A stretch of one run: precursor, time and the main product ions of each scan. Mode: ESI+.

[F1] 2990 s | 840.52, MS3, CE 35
264.6021 (58), 305.3476 (30), 391.9561 (23), 410.2756 (100), 491.2830 (62), 497.2780 (29), 576.0279 (64), 587.6315 (28), 594.3657 (28), 604.3777 (64), 629.4948 (36), 691.2844 (58), 727.4966 (50), 822.5390 (81)

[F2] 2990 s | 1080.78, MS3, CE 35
476.2876 (6), 684.9510 (6), 733.4076 (13), 859.5602 (13), 918.0509 (9), 938.7217 (43), 952.6875 (13), 964.3019 (7), 973.1536 (6), 1010.7275 (100), 1014.0166 (7), 1042.9551 (49), 1065.3499 (35), 1069.3147 (9)

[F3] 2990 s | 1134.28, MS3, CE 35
492.3981 (16), 575.2139 (19), 657.6141 (20), 684.5110 (16), 850.2780 (98), 973.9071 (50), 979.5973 (40), 1040.0101 (72), 1060.3328 (20), 1064.9445 (60), 1086.4635 (14), 1093.3040 (7), 1097.7139 (100)

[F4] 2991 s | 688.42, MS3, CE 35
347.2108 (7), 364.4229 (5), 365.2623 (21), 433.2952 (4), 438.3950 (7), 450.2659 (5), 461.2118 (13), 478.2907 (100), 546.4698 (7), 575.4512 (26), 653.5782 (6), 660.5016 (40), 670.5200 (15), 671.4753 (54)

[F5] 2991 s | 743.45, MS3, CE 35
324.1902 (15), 383.4351 (12), 402.2772 (31), 420.2203 (14), 426.1301 (13), 434.3373 (26), 452.4114 (49), 466.3415 (14), 521.4875 (62), 533.3399 (28), 539.4847 (90), 708.3582 (13), 725.5264 (100), 726.4483 (14)

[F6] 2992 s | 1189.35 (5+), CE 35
840.5560 (15), 1080.8088 (26), 1101.5256 (18), 1134.2405 (7), 1156.1038 (6), 1255.9297 (17), 1304.9844 (100), 1412.1455 (4), 1474.3752 (6), 1512.2007 (5), 1928.9852 (5), 1953.5579 (5), 1994.2032 (16), 1996.1350 (4)

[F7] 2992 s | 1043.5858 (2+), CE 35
827.4338 (40), 1259.5891 (35), 1916.7863 (48), 1918.3451 (42), 1928.5715 (93), 1934.4607 (33), 1937.6439 (24), 1972.3650 (40), 1974.3741 (22), 1978.3186 (32), 1989.1086 (100), 1990.8239 (30), 1991.8420 (46), 1997.0463 (30)

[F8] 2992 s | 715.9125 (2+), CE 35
402.3577 (14), 613.9291 (45), 614.7393 (39), 688.4265 (100), 689.4757 (37), 698.5489 (16), 707.1550 (20), 743.4496 (90), 744.4837 (28), 898.5762 (22), 1011.6328 (36), 1012.5891 (25), 1139.6575 (39), 1140.6418 (31)

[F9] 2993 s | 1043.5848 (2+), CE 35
1878.6194 (13), 1895.2552 (10), 1939.4283 (37), 1943.9747 (10), 1953.7957 (11), 1962.4406 (100), 1967.7474 (21), 1970.4891 (22), 1977.6233 (15), 1979.6794 (48), 1980.7133 (18), 1984.4055 (16), 1991.6097 (11), 1993.8259 (12)

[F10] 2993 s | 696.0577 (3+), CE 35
245.1212 (13), 580.9550 (31), 583.4203 (46), 630.4544 (100), 827.4874 (89), 828.5765 (14), 921.4694 (26), 926.5041 (9), 1032.6792 (11), 1160.6072 (18), 1259.6947 (62), 1260.7258 (12), 1908.5172 (8), 1980.1848 (8)

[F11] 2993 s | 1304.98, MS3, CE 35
783.2321 (8), 952.5482 (13), 1110.2340 (15), 1204.9919 (8), 1206.5933 (8), 1212.1279 (11), 1212.7937 (12), 1234.9124 (17), 1255.8604 (100), 1256.7129 (12), 1261.4609 (25), 1267.2593 (27), 1289.3685 (10), 1290.2793 (16)

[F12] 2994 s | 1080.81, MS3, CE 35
838.9512 (15), 847.9175 (12), 895.7729 (10), 899.9580 (15), 952.9152 (32), 962.5620 (9), 968.3749 (25), 1005.2188 (10), 1009.5854 (18), 1010.8453 (100), 1033.6953 (11), 1043.1434 (15), 1065.4570 (25), 1069.2073 (17)

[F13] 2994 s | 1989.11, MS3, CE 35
1707.4368 (21), 1906.6294 (12), 1944.5872 (7), 1949.3413 (8), 1961.8757 (7), 1965.0842 (7), 1967.8127 (100), 1971.7175 (7), 1974.7688 (21), 1975.6394 (9), 1977.2329 (13), 1980.7214 (7), 1984.6721 (7), 1986.5354 (10)

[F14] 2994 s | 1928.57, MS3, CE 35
1801.7827 (16), 1818.4111 (26), 1854.1572 (43), 1861.6018 (26), 1868.4170 (100), 1872.0049 (24), 1875.2830 (92), 1882.9766 (15), 1894.0723 (27), 1896.5530 (37), 1901.2070 (12), 1902.0452 (45), 1914.1663 (53), 1918.6077 (12)

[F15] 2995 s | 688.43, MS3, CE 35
251.1978 (6), 347.2259 (7), 365.0125 (33), 438.3282 (11), 460.7503 (6), 461.5013 (14), 478.3005 (100), 546.4197 (8), 575.4018 (32), 636.4428 (6), 653.4802 (7), 660.4787 (39), 670.6794 (36), 671.5663 (49)

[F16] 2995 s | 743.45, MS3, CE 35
324.0938 (17), 381.3392 (16), 402.4321 (26), 411.5682 (18), 420.4386 (14), 452.3879 (63), 515.4059 (25), 521.3793 (52), 533.2955 (26), 539.4536 (72), 557.5175 (18), 610.5123 (12), 707.3127 (23), 725.5782 (100)

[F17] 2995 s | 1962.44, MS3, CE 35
1796.8870 (10), 1858.1960 (13), 1891.6174 (9), 1928.3386 (45), 1936.4722 (8), 1940.0662 (11), 1942.4050 (26), 1944.4290 (14), 1945.5354 (12), 1948.9216 (13), 1949.8621 (10), 1953.6604 (9), 1958.9519 (42), 1959.9646 (100)

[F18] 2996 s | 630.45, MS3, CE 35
327.0135 (7), 467.6510 (5), 509.4710 (7), 515.8272 (7), 516.7933 (16), 531.2328 (5), 535.4838 (18), 537.3076 (8), 572.5615 (7), 580.8502 (100), 581.6623 (6), 607.1334 (5), 612.9761 (10), 621.5313 (29)

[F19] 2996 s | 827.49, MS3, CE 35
330.0766 (4), 342.2468 (9), 355.0389 (4), 358.1724 (3), 425.1450 (16), 453.0345 (23), 455.3466 (19), 472.2759 (9), 486.3421 (7), 555.5665 (10), 565.3404 (9), 566.2952 (6), 583.3477 (100), 730.5239 (8)

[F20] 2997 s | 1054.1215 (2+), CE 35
939.2858 (49), 956.5231 (15), 995.8264 (61), 1013.5674 (10), 1094.7227 (11), 1151.7832 (23), 1152.9045 (11), 1365.8026 (11), 1460.9052 (27), 1462.0507 (12), 1666.9730 (14), 1668.0070 (12), 1989.1320 (100), 1990.4894 (14)

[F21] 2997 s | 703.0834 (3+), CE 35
588.8817 (4), 626.4740 (14), 664.1688 (92), 834.1544 (17), 939.2161 (100), 995.5910 (38), 996.2128 (19), 1949.8326 (4), 1955.7191 (4), 1960.9042 (6), 1963.9572 (15), 1972.9259 (6), 1985.5697 (37), 1993.5745 (15)

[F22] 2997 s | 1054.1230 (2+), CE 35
898.7780 (23), 939.0608 (77), 956.5841 (37), 995.6049 (100), 1013.6088 (20), 1094.7302 (30), 1151.7759 (71), 1264.8563 (21), 1365.9198 (27), 1460.9545 (74), 1667.0482 (43), 1911.1136 (20), 1973.4076 (20), 1981.2799 (25)

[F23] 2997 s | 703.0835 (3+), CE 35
588.7633 (4), 626.4057 (15), 654.5999 (4), 664.0602 (100), 665.0291 (4), 683.5671 (6), 834.0674 (25), 939.0801 (92), 995.6035 (63), 1928.9720 (4), 1937.8210 (4), 1967.4456 (5), 1975.6340 (5), 1989.2518 (34)

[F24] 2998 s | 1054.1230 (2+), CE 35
898.6379 (25), 939.3411 (92), 956.5028 (40), 995.6333 (58), 996.2625 (100), 1094.7968 (26), 1151.8721 (43), 1152.8491 (34), 1460.9855 (45), 1462.0084 (39), 1666.9869 (34), 1667.9280 (26), 1939.3552 (50), 1973.5702 (41)

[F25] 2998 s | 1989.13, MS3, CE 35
1831.4150 (14), 1863.2441 (14), 1932.4573 (15), 1933.7600 (16), 1960.0256 (100), 1972.0007 (96), 1973.8113 (14), 1976.3362 (51), 1977.5059 (27), 1978.4810 (30), 1981.9448 (26), 1982.6311 (16), 1983.7476 (48), 1985.1272 (24)

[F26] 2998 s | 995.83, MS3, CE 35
568.1338 (19), 668.5372 (20), 711.7122 (20), 785.6003 (28), 833.1110 (21), 849.0417 (54), 857.3872 (32), 875.0984 (25), 897.8011 (18), 916.7213 (18), 921.3071 (29), 922.5952 (24), 939.1671 (69), 981.7698 (100)

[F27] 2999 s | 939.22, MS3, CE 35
720.6746 (27), 729.2157 (30), 788.7348 (46), 810.7225 (21), 824.8041 (26), 841.1757 (87), 848.7431 (32), 857.5851 (52), 868.4476 (24), 874.6782 (47), 882.5838 (78), 916.8176 (76), 921.5522 (65), 925.1905 (100)

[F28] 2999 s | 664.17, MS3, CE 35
447.3065 (5), 475.3541 (4), 489.4124 (5), 504.1469 (9), 517.8282 (3), 547.2827 (3), 556.5135 (11), 588.7375 (68), 617.6352 (8), 618.6979 (3), 625.9337 (8), 626.5502 (100), 628.5257 (3), 647.4628 (5)

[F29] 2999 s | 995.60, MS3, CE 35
784.5142 (28), 785.6771 (17), 848.7737 (17), 851.0719 (24), 857.6953 (21), 867.2754 (38), 882.6122 (19), 894.8436 (18), 921.8394 (27), 931.1827 (77), 939.0981 (43), 970.4888 (43), 977.9412 (21), 981.6831 (100)

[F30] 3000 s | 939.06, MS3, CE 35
711.9664 (43), 719.6769 (34), 729.2200 (51), 730.5416 (36), 776.3488 (24), 779.5217 (28), 812.6636 (32), 841.0771 (100), 848.6782 (48), 857.3096 (43), 868.4440 (38), 920.7130 (24), 921.7557 (26), 925.2302 (88)

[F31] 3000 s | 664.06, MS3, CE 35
376.4774 (6), 390.1405 (2), 462.3901 (5), 478.8340 (2), 489.4603 (9), 507.3887 (5), 517.9036 (14), 574.4387 (6), 588.6249 (100), 589.3515 (16), 590.4335 (3), 617.1739 (27), 626.3707 (88), 647.6027 (2)

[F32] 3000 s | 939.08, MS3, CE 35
728.0994 (20), 738.4999 (22), 784.6340 (31), 801.5096 (20), 824.4597 (26), 841.0738 (46), 848.7153 (21), 857.4854 (36), 874.6585 (67), 882.7888 (47), 894.7816 (18), 916.2786 (21), 921.4534 (33), 925.0728 (100)

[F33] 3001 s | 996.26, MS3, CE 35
672.7958 (29), 687.3349 (29), 784.4019 (35), 794.0914 (26), 828.1873 (25), 849.9808 (41), 860.1560 (39), 867.3241 (39), 869.8650 (39), 905.7655 (40), 931.8436 (79), 939.6343 (43), 973.9656 (41), 981.9316 (100)

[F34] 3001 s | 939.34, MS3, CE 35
670.2319 (75), 672.6831 (53), 738.9705 (43), 788.8001 (100), 804.7606 (44), 810.5944 (52), 841.5202 (48), 861.6541 (45), 875.1245 (82), 882.9353 (54), 917.1966 (91), 921.1760 (59), 925.0954 (74), 925.7523 (99)

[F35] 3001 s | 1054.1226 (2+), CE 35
898.6644 (21), 939.2369 (97), 941.2115 (20), 956.5033 (35), 995.8196 (100), 1013.4895 (19), 1094.7227 (24), 1151.7654 (50), 1152.7372 (18), 1209.6719 (20), 1365.7854 (19), 1460.9452 (43), 1462.0648 (32), 1667.0621 (30)

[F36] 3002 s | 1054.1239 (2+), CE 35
898.7357 (19), 939.0278 (85), 956.6147 (42), 995.5510 (100), 1013.5903 (22), 1094.7830 (33), 1151.8201 (69), 1264.9250 (28), 1365.8834 (22), 1460.9208 (70), 1667.0443 (43), 1951.3636 (52), 1953.0853 (43), 1999.8519 (78)

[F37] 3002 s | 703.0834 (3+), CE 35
626.4166 (12), 654.8198 (5), 664.2032 (100), 683.6142 (6), 834.0576 (18), 939.2247 (94), 995.7912 (55), 1910.7709 (4), 1964.8141 (13), 1966.0867 (5), 1973.7274 (4), 1992.8860 (8), 1996.9539 (4), 1997.6981 (15)

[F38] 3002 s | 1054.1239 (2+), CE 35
939.4299 (80), 940.1775 (20), 956.5912 (28), 995.9016 (100), 996.7218 (20), 1013.5734 (21), 1094.7544 (21), 1151.8411 (45), 1152.8312 (28), 1460.9275 (36), 1461.9141 (39), 1666.9426 (21), 1667.9401 (23), 1998.0315 (26)

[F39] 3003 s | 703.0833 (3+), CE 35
588.7476 (5), 626.3832 (12), 664.0862 (98), 683.4446 (5), 834.0494 (21), 939.0786 (100), 995.5978 (58), 1890.2535 (6), 1958.5521 (4), 1963.8411 (6), 1970.5813 (4), 1977.2137 (5), 1989.8566 (34), 1997.3739 (8)

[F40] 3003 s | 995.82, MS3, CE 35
601.8087 (48), 672.7405 (56), 784.2540 (50), 785.5536 (100), 794.2053 (43), 810.5143 (66), 841.3226 (88), 843.2090 (53), 905.4772 (51), 922.9227 (72), 931.0977 (65), 939.1096 (59), 977.6194 (57), 981.6310 (71)

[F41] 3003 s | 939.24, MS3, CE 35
672.3192 (67), 728.1259 (40), 738.6204 (42), 788.6850 (37), 793.6500 (41), 810.8663 (100), 841.3975 (73), 848.5416 (36), 857.4171 (63), 874.8797 (94), 882.9517 (89), 916.9128 (45), 921.5217 (55), 924.9598 (49)

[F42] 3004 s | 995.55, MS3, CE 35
687.6756 (22), 793.5707 (38), 851.5315 (34), 853.1140 (21), 888.7926 (31), 894.6550 (20), 897.6321 (53), 905.1874 (42), 914.1212 (32), 921.8928 (42), 930.9026 (34), 939.1486 (100), 978.5557 (21), 981.6094 (44)

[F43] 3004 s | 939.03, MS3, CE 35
672.5501 (35), 711.5242 (38), 719.7343 (74), 729.3421 (71), 738.4261 (32), 810.4304 (79), 826.5077 (38), 840.9310 (72), 848.5483 (59), 874.4755 (72), 875.3320 (44), 894.4951 (34), 917.1111 (100), 925.2234 (79)

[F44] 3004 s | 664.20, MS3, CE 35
419.2932 (4), 447.9109 (2), 475.4562 (4), 489.9417 (4), 508.0931 (3), 512.0788 (2), 517.9136 (9), 556.4858 (5), 588.7408 (56), 589.4974 (11), 590.6509 (8), 617.5197 (9), 626.3678 (100), 647.4534 (2)

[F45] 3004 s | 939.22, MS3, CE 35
728.2269 (37), 784.6704 (27), 788.8269 (21), 793.4451 (25), 810.7328 (28), 812.5988 (32), 841.1003 (73), 868.5653 (29), 874.1702 (56), 875.1799 (23), 882.5972 (43), 917.4183 (30), 921.6859 (40), 925.2336 (100)

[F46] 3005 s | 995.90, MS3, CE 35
728.0057 (68), 729.0757 (80), 736.6003 (47), 738.4745 (40), 784.9421 (49), 832.8784 (43), 841.5750 (89), 867.1079 (40), 898.2313 (87), 931.8793 (88), 939.1608 (100), 971.6631 (42), 978.1578 (60), 982.0347 (84)

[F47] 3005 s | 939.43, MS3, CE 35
719.6300 (50), 729.1815 (49), 738.4164 (50), 784.7647 (31), 834.4742 (25), 841.2745 (89), 848.3804 (39), 857.7921 (47), 874.7953 (52), 875.5261 (56), 883.2393 (30), 889.7567 (32), 921.7156 (27), 925.3118 (100)

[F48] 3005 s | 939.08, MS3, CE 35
719.6226 (28), 728.8429 (17), 755.9944 (17), 825.9155 (13), 834.1923 (14), 840.9151 (59), 848.7514 (23), 857.5070 (34), 864.6677 (20), 874.5837 (34), 882.5646 (69), 889.6144 (15), 921.7609 (28), 925.1443 (100)

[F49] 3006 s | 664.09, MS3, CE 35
418.8909 (10), 432.9442 (5), 475.4009 (4), 507.3802 (8), 517.8109 (9), 556.4144 (11), 588.7654 (55), 589.6418 (5), 616.0367 (8), 617.1777 (7), 626.3122 (100), 627.7454 (5), 629.3730 (7), 647.2223 (4)

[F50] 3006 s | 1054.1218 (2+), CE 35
898.7620 (16), 939.2631 (88), 956.4845 (42), 995.8389 (100), 1013.5579 (21), 1094.7968 (25), 1151.8058 (52), 1152.8616 (20), 1365.8319 (19), 1460.9857 (43), 1461.9562 (30), 1666.9967 (29), 1667.9447 (19), 1998.2067 (33)

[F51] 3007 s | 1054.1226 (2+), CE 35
898.6134 (24), 939.0349 (98), 956.5520 (44), 995.5901 (100), 1013.4720 (27), 1094.8347 (34), 1151.7507 (81), 1264.8242 (31), 1365.8956 (30), 1460.9738 (81), 1666.9408 (56), 1954.3909 (41), 1967.2013 (26), 1974.4427 (80)

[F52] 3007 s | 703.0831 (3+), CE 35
626.4022 (14), 654.9464 (4), 664.1745 (98), 683.6537 (4), 834.1297 (20), 939.2271 (100), 995.8165 (64), 1907.5271 (10), 1956.9594 (5), 1971.4938 (13), 1976.1422 (8), 1978.6272 (34), 1992.6049 (15), 1996.3236 (5)

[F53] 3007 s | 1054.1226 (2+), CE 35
939.0413 (39), 939.7614 (61), 941.4470 (21), 956.5225 (29), 995.9785 (100), 996.7517 (19), 1151.7671 (42), 1152.7380 (31), 1460.9918 (34), 1461.9651 (29), 1667.0175 (20), 1667.9949 (25), 1903.4636 (20), 1960.8842 (21)

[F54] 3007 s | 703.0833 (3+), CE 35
626.3272 (12), 654.7338 (5), 664.0309 (100), 683.5505 (5), 834.0524 (18), 939.0234 (89), 939.7704 (5), 995.5644 (49), 1940.3577 (4), 1951.8822 (7), 1968.2332 (4), 1976.3925 (6), 1989.5555 (6), 1992.0277 (24)

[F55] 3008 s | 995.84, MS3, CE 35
664.9312 (22), 713.5065 (20), 729.1375 (22), 793.8656 (22), 841.2605 (36), 869.1028 (37), 897.9235 (54), 914.2408 (20), 930.7932 (31), 939.3069 (38), 956.4656 (20), 970.6050 (31), 977.3116 (24), 981.7798 (100)

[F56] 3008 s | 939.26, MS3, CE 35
671.3143 (33), 695.2808 (31), 719.4371 (23), 801.5536 (21), 810.4166 (23), 817.1196 (19), 841.1903 (36), 866.1732 (26), 874.5403 (34), 875.2838 (21), 882.5547 (45), 916.3855 (27), 917.2354 (19), 925.3887 (100)

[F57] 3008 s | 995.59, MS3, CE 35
719.5876 (43), 845.2170 (89), 848.7854 (66), 851.7914 (58), 868.5643 (44), 882.6477 (48), 905.3790 (46), 914.1515 (91), 921.8868 (100), 930.6495 (83), 939.1851 (70), 970.6831 (42), 973.5024 (63), 981.5760 (100)

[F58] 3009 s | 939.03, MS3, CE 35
715.7226 (32), 728.8768 (100), 738.5573 (41), 744.8058 (26), 775.5071 (37), 812.6923 (32), 841.0701 (64), 843.6700 (47), 848.4308 (35), 857.6219 (54), 864.7294 (27), 874.3906 (99), 882.7040 (67), 921.6418 (40)

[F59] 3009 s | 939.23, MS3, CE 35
719.5059 (38), 729.1092 (25), 788.4366 (18), 810.7014 (22), 812.5274 (18), 841.1359 (55), 841.8928 (20), 848.6299 (29), 857.6697 (47), 874.7298 (36), 882.5119 (70), 883.3579 (40), 921.4771 (50), 925.2500 (100)

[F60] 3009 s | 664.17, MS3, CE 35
227.0842 (3), 323.8973 (2), 405.0935 (4), 422.3089 (4), 432.7228 (9), 507.2014 (3), 518.3513 (3), 574.3411 (3), 588.8150 (100), 590.0976 (13), 605.3136 (5), 616.2143 (4), 617.0832 (11), 626.3406 (41)

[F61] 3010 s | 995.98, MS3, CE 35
550.6737 (44), 714.2424 (42), 719.6251 (77), 728.6768 (46), 786.2919 (54), 794.1570 (51), 845.5847 (52), 882.7168 (100), 890.7252 (45), 921.8156 (50), 930.7803 (59), 939.1433 (76), 939.8153 (96), 978.3918 (48)

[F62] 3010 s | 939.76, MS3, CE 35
672.3000 (32), 673.2470 (46), 719.7117 (49), 776.3489 (50), 785.1087 (41), 793.2337 (31), 841.6601 (57), 849.5432 (36), 857.6420 (47), 866.5605 (33), 882.6715 (53), 884.3777 (37), 917.4869 (31), 925.5501 (100)

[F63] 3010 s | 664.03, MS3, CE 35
292.0428 (4), 489.2685 (4), 503.9672 (7), 556.4117 (4), 574.4636 (5), 579.3397 (7), 580.5952 (3), 588.7382 (78), 595.1412 (5), 615.9695 (3), 616.9423 (20), 620.3654 (8), 626.3480 (100), 647.3315 (5)

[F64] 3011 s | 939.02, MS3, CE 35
574.3271 (20), 728.4533 (30), 735.6174 (23), 784.4577 (19), 796.8576 (20), 810.5250 (28), 833.9730 (26), 841.0558 (28), 848.7963 (28), 857.5790 (34), 882.6734 (41), 916.5430 (26), 921.6243 (34), 925.0777 (100)

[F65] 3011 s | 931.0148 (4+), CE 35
857.5833 (12), 873.6140 (15), 876.6894 (18), 901.8332 (100), 994.0234 (14), 1094.4702 (42), 1131.1453 (11), 1164.4663 (72), 1202.1750 (15), 1229.2498 (16), 1285.6260 (11), 1314.3756 (17), 1944.0905 (10), 1994.6942 (37)

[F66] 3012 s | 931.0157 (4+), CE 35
1845.0013 (29), 1863.7467 (10), 1896.8043 (38), 1937.9104 (30), 1947.3175 (26), 1950.3278 (11), 1953.4044 (22), 1957.9379 (15), 1971.6273 (100), 1972.4885 (13), 1973.9514 (20), 1977.0027 (57), 1990.7831 (19), 1999.9900 (19)

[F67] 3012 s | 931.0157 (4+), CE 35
857.5842 (12), 876.5964 (12), 901.9185 (100), 994.2019 (10), 1066.8760 (9), 1094.5996 (32), 1131.1362 (11), 1164.6113 (71), 1202.1711 (8), 1229.1903 (8), 1285.9651 (18), 1314.4927 (9), 1982.3695 (8), 1994.9598 (11)

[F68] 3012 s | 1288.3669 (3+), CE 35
1403.8639 (32), 1900.3163 (18), 1945.4381 (18), 1952.1952 (72), 1955.4919 (30), 1969.1874 (16), 1970.3347 (37), 1974.7678 (20), 1976.9386 (62), 1984.3689 (12), 1991.4838 (21), 1997.2152 (14), 1998.9124 (45), 1999.7240 (100)

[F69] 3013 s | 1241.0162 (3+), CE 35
1066.8030 (21), 1094.6290 (31), 1131.3188 (100), 1151.8081 (38), 1164.4814 (42), 1184.6064 (17), 1202.3372 (52), 1285.8927 (78), 1314.4344 (56), 1412.5048 (47), 1461.0631 (39), 1490.6779 (60), 1641.4226 (70), 1968.0199 (29)

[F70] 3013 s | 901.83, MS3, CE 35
289.5208 (9), 672.5746 (17), 800.9061 (9), 808.8304 (30), 810.6906 (30), 821.0527 (72), 830.9249 (15), 833.7665 (23), 852.1523 (71), 857.4901 (100), 866.8121 (82), 870.8030 (8), 877.4563 (8), 882.6487 (59)

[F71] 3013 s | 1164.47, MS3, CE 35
700.8043 (44), 921.4092 (45), 1046.6257 (80), 1053.6956 (27), 1083.8228 (27), 1094.3884 (45), 1098.9153 (63), 1107.8652 (78), 1112.4253 (48), 1121.3782 (60), 1127.1516 (29), 1131.0588 (100), 1142.2002 (37), 1148.6606 (59)

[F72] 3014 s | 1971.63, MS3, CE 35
1748.5593 (18), 1803.4124 (22), 1856.8574 (49), 1893.7021 (31), 1901.5632 (15), 1903.5344 (18), 1940.3215 (19), 1944.7219 (29), 1945.6628 (100), 1946.7600 (17), 1949.5439 (78), 1950.7593 (55), 1958.2373 (46), 1963.6599 (27)

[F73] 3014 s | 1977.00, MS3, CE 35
1858.5527 (18), 1888.9592 (16), 1892.5737 (16), 1916.4670 (11), 1922.2834 (12), 1945.4553 (23), 1947.1904 (17), 1948.1868 (19), 1956.0100 (100), 1959.9294 (13), 1961.1257 (13), 1969.3679 (17), 1971.0188 (26), 1972.5073 (14)

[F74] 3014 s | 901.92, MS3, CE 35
585.5599 (14), 672.4285 (13), 711.8826 (41), 723.1749 (15), 737.1561 (32), 800.8182 (67), 820.1514 (31), 842.5283 (14), 857.3952 (95), 859.8108 (22), 864.6030 (100), 873.6893 (56), 876.2913 (17), 882.8553 (66)

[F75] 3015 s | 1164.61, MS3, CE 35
864.8257 (81), 921.6775 (98), 937.4357 (42), 981.7144 (81), 1034.7778 (43), 1038.1793 (47), 1046.6243 (56), 1066.6969 (100), 1072.5411 (75), 1089.3875 (69), 1094.6831 (89), 1107.7380 (68), 1121.4749 (77), 1131.0732 (58)

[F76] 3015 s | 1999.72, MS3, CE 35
1909.7393 (19), 1932.3303 (12), 1948.5269 (12), 1956.1206 (17), 1963.9067 (100), 1971.0459 (22), 1973.9546 (19), 1977.9314 (17), 1979.3289 (51), 1980.3376 (17), 1981.8943 (27), 1986.0320 (16), 1995.7214 (27), 1997.7864 (47)

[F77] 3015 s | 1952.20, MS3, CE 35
1825.0967 (17), 1843.8958 (28), 1849.1091 (16), 1896.9436 (17), 1906.9326 (19), 1919.5173 (74), 1920.7263 (41), 1928.3198 (100), 1931.4246 (20), 1932.6716 (14), 1933.5901 (57), 1939.4478 (49), 1946.7444 (60), 1947.8933 (19)

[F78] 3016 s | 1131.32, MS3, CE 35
719.1635 (59), 750.8670 (54), 757.4106 (31), 779.4492 (34), 966.6827 (34), 985.4265 (37), 1001.0234 (40), 1001.7114 (33), 1017.3025 (31), 1035.7085 (44), 1064.7925 (31), 1084.0966 (31), 1109.1810 (46), 1117.1451 (100)

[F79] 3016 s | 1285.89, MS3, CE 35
415.2292 (39), 837.5466 (39), 906.3267 (46), 956.6986 (43), 1011.7682 (48), 1130.7429 (63), 1165.0386 (81), 1174.6591 (49), 1184.8727 (58), 1204.2117 (100), 1220.2368 (40), 1221.5498 (50), 1236.3142 (42), 1263.6040 (76)

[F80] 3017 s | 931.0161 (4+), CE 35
876.7139 (10), 901.8966 (100), 1066.6907 (10), 1094.4655 (28), 1131.3491 (10), 1164.4543 (44), 1202.1796 (10), 1285.6978 (13), 1314.4005 (12), 1915.6886 (11), 1945.1906 (16), 1975.9479 (15), 1992.8055 (10), 1994.7870 (8)

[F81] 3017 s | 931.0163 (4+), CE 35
857.5335 (10), 901.7381 (100), 1094.3223 (31), 1131.0840 (11), 1164.2783 (55), 1201.9492 (10), 1229.2175 (9), 1285.6464 (12), 1314.2192 (11), 1905.1310 (11), 1938.8597 (27), 1981.1721 (16), 1988.9933 (15), 1994.5219 (12)

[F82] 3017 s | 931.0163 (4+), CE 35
857.6141 (10), 873.5496 (7), 876.5630 (13), 901.9211 (100), 994.1267 (13), 1094.7129 (40), 1131.3033 (22), 1151.8689 (7), 1164.6298 (69), 1202.2739 (10), 1229.2673 (12), 1285.6249 (11), 1286.3239 (9), 1886.2277 (9)

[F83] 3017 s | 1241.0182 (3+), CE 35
1094.7817 (30), 1131.2877 (98), 1151.7831 (47), 1164.5753 (31), 1202.2528 (48), 1285.9650 (100), 1314.2087 (32), 1314.9431 (23), 1412.2113 (32), 1412.8655 (24), 1460.9677 (35), 1490.3263 (29), 1490.9760 (39), 1641.2948 (98)

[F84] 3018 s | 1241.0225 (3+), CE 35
1094.6836 (31), 1131.0996 (87), 1151.7458 (50), 1164.3231 (52), 1184.3925 (31), 1202.1669 (63), 1285.7869 (92), 1314.2482 (52), 1412.2084 (42), 1460.9059 (42), 1490.4023 (70), 1641.0588 (100), 1957.0540 (38), 1982.6886 (35)

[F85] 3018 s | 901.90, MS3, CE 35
489.5184 (15), 625.7368 (17), 672.5285 (25), 675.7296 (21), 800.9316 (37), 802.8553 (24), 845.5170 (46), 857.4647 (20), 859.6758 (20), 864.8279 (28), 873.5657 (100), 875.5200 (25), 882.6437 (53), 884.6161 (15)

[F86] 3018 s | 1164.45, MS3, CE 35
826.1276 (52), 864.9397 (60), 896.3318 (38), 921.6078 (31), 932.3033 (36), 939.8009 (50), 975.2201 (47), 1064.8766 (49), 1094.5356 (100), 1098.9458 (40), 1104.4272 (51), 1107.9020 (71), 1111.6993 (41), 1131.2144 (62)

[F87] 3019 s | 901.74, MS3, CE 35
438.3113 (29), 496.6495 (47), 512.3536 (28), 668.4957 (67), 807.9517 (37), 842.3915 (65), 864.5006 (97), 882.4968 (100)

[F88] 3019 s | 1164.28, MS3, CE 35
447.4102 (14), 537.5471 (17), 663.2933 (22), 670.3127 (20), 784.3887 (20), 824.8284 (52), 864.4728 (46), 938.0443 (66), 965.9188 (100), 1034.4397 (20), 1040.8386 (39), 1063.8245 (32), 1144.9294 (49)

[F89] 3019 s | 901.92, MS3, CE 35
512.4944 (31), 698.8210 (28), 723.1855 (31), 744.8589 (34), 754.3611 (32), 800.8894 (42), 813.9944 (41), 845.4171 (33), 864.3701 (54), 865.0970 (35), 873.5489 (100), 874.1733 (44), 876.4661 (62), 882.5455 (80)

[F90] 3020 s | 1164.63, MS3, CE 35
766.1425 (20), 864.0111 (23), 864.8898 (27), 905.7383 (18), 949.1105 (21), 1024.2332 (41), 1046.1562 (27), 1066.6980 (44), 1091.6763 (27), 1107.6140 (22), 1109.8860 (28), 1121.8711 (25), 1130.9425 (100), 1145.0305 (59)

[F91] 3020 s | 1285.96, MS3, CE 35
888.5317 (53), 939.7441 (56), 944.5720 (100), 973.4446 (42), 1037.2844 (61), 1058.6039 (31), 1081.7842 (53), 1155.4647 (57), 1220.7471 (42), 1227.7874 (79), 1235.7124 (39), 1236.7677 (44), 1249.7515 (55), 1263.2231 (74)

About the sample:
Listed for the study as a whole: food metagenome, blank sample
Instrument: LTQ-FT (Thermo Fisher Scientific)
This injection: organism: food metagenome; food: Yogurt
Data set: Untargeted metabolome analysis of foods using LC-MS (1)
